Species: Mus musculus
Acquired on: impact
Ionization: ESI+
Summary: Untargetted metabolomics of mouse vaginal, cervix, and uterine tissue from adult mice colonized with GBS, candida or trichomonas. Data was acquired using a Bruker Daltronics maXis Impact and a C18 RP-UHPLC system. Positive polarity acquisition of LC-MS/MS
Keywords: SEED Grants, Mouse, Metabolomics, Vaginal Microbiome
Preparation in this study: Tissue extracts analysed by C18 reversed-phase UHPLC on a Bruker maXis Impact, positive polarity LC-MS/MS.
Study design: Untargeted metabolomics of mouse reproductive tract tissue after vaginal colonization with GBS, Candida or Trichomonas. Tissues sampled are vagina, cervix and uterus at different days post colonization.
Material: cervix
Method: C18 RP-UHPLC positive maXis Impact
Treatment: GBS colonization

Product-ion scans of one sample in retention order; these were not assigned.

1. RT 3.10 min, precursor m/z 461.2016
top, over 50% at m/z 461.1997.
high, 20 to 50% at m/z 459.1832.
mid, 5 to 20% at m/z 428.8638.
low, up to 5% at m/z 84.0789.

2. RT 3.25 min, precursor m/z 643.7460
top, over 50% at m/z 86.0976	129.1048	185.1682	488.2903.
high, 20 to 50% at m/z 72.0821	84.0828	110.0738	136.0790	175.1231	213.1623	304.1662	417.2520	617.3327.
mid, 5 to 20% at m/z 102.0569	130.1074	145.0636	159.0948	186.1744	195.0908	201.1275	202.0849	221.0955	226.1218	244.1316	258.1175	269.1304	274.1093	287.1443	309.1365	315.1714	329.1502	389.1338	489.2915	517.2354	602.0339	618.3377.

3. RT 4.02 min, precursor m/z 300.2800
top, over 50% at m/z 140.1451	209.1522	235.1685.
high, 20 to 50% at m/z 199.9914	230.9324	261.1839	263.7371	275.2013.
mid, 5 to 20% at m/z 58.0671	123.1179	141.1483	171.1307	179.1024	181.9814	202.1038	210.1544	212.9202	218.0008	236.1704	248.9421	259.1685	266.9518	269.9242.
low, up to 5% at m/z 81.0713	84.0821	159.0708.

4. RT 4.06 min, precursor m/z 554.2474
top, over 50% at m/z 554.2479.
high, 20 to 50% at m/z 536.2421.
mid, 5 to 20% at m/z 537.2348	552.2315.
low, up to 5% at m/z 84.0836	110.0729	129.1036	159.0786	518.2220	538.2407.

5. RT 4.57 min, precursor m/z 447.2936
top, over 50% at m/z 447.2946.
mid, 5 to 20% at m/z 262.9203	428.8554.
low, up to 5% at m/z 419.8463.

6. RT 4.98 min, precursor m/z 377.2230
top, over 50% at m/z 377.2201.
mid, 5 to 20% at m/z 303.1488	308.9106	312.9029	329.1269	375.2077.
low, up to 5% at m/z 332.8905.

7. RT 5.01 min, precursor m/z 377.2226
top, over 50% at m/z 377.2213.
mid, 5 to 20% at m/z 308.9125	330.9226	375.2071.
low, up to 5% at m/z 312.9095	337.8633	356.8901.

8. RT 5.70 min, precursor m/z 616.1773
top, over 50% at m/z 616.1758.
high, 20 to 50% at m/z 557.1631.
mid, 5 to 20% at m/z 558.1683	614.1815.
low, up to 5% at m/z 119.0878	437.2015	455.9918	475.9949	477.9825	540.0073	555.1723	558.0256	559.1667.

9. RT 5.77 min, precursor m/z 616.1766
top, over 50% at m/z 616.1772.
high, 20 to 50% at m/z 557.1633.
mid, 5 to 20% at m/z 558.1677	614.1815.
low, up to 5% at m/z 498.1516	555.1671	559.1683.

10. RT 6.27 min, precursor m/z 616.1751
top, over 50% at m/z 616.1762.
high, 20 to 50% at m/z 557.1616.
mid, 5 to 20% at m/z 540.0060	558.1659	614.1766.
low, up to 5% at m/z 413.9822	415.9692	457.9815	477.9925	555.1613	558.0104	559.1725	572.1506.

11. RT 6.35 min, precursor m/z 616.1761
top, over 50% at m/z 616.1790.
high, 20 to 50% at m/z 557.1669.
mid, 5 to 20% at m/z 393.9703	540.0149	558.1655	614.1770.
low, up to 5% at m/z 289.9474	413.9801	455.9794	475.9988	477.9818	558.0128	572.1505	573.1543.

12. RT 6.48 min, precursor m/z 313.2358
top, over 50% at m/z 313.2374.
mid, 5 to 20% at m/z 184.0775	269.9208	290.9024	299.9080.
low, up to 5% at m/z 311.1877.

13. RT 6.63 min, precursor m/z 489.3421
top, over 50% at m/z 489.3399.
high, 20 to 50% at m/z 419.1786	437.1901.
mid, 5 to 20% at m/z 383.1599	401.1717	420.1780	421.1790	442.1901	446.8557.
low, up to 5% at m/z 400.8501.

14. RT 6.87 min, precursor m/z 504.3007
top, over 50% at m/z 283.2646.
high, 20 to 50% at m/z 284.2660.
mid, 5 to 20% at m/z 102.0917	120.9669	164.0084	228.9786	341.3052	342.3130	380.3152	461.2613	473.1938	504.3038.
low, up to 5% at m/z 104.1029	125.0016	184.0703	192.9572	459.2546	474.1986.

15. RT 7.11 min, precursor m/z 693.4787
top, over 50% at m/z 693.4759.
mid, 5 to 20% at m/z 184.0754	311.2949.
low, up to 5% at m/z 312.2988.

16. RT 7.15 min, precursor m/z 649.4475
top, over 50% at m/z 649.4515.
mid, 5 to 20% at m/z 184.0742	647.6944.
low, up to 5% at m/z 633.1815	647.2095.

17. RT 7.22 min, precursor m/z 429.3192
top, over 50% at m/z 429.3186.
mid, 5 to 20% at m/z 198.9651	264.2708	417.3096	417.8164.
low, up to 5% at m/z 172.9543	265.2722	387.2213.

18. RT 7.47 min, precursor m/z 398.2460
top, over 50% at m/z 398.2454.
low, up to 5% at m/z 104.1093	184.0734	264.2678	331.2182	368.8805.

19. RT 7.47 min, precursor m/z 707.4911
top, over 50% at m/z 707.4922.
mid, 5 to 20% at m/z 184.0726.
low, up to 5% at m/z 185.0814	504.2660.

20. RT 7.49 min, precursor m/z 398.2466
top, over 50% at m/z 398.2462.
mid, 5 to 20% at m/z 311.1927	329.1993.
low, up to 5% at m/z 184.0742	264.2707	301.2043	337.1992.

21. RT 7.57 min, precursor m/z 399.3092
top, over 50% at m/z 399.3089.
low, up to 5% at m/z 184.0761	329.2017	337.2032	339.2199.

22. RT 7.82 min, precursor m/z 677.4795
top, over 50% at m/z 677.4819.
high, 20 to 50% at m/z 184.0748.
low, up to 5% at m/z 124.9997	185.0808.

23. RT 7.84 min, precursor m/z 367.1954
top, over 50% at m/z 367.1974.
mid, 5 to 20% at m/z 227.0653.
low, up to 5% at m/z 97.9679	123.0116	155.0348	197.0518	237.0798	300.8930.

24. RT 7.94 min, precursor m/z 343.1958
top, over 50% at m/z 343.1963.
mid, 5 to 20% at m/z 166.0116	183.0364	184.0757	229.0753.

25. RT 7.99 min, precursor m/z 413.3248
top, over 50% at m/z 413.3262.
high, 20 to 50% at m/z 311.2958.
low, up to 5% at m/z 163.0181	312.2993	331.2124	337.2000	339.2195.

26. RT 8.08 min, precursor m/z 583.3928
top, over 50% at m/z 583.3949.
mid, 5 to 20% at m/z 395.3496	580.4022.

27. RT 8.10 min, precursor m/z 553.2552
top, over 50% at m/z 553.2563.
mid, 5 to 20% at m/z 337.2066	339.2242	413.3065	413.8061	550.6338.
low, up to 5% at m/z 184.0711	369.3352	506.3556.

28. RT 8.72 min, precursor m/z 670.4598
top, over 50% at m/z 670.4584.
mid, 5 to 20% at m/z 283.2664.
low, up to 5% at m/z 284.2701	311.2948	668.6130.

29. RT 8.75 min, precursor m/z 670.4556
top, over 50% at m/z 670.4578.
mid, 5 to 20% at m/z 283.2678.
low, up to 5% at m/z 184.0763	311.2931	312.3019	668.4311	668.6166.

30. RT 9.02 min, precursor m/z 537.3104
top, over 50% at m/z 537.3102.
mid, 5 to 20% at m/z 534.3254	535.3378.
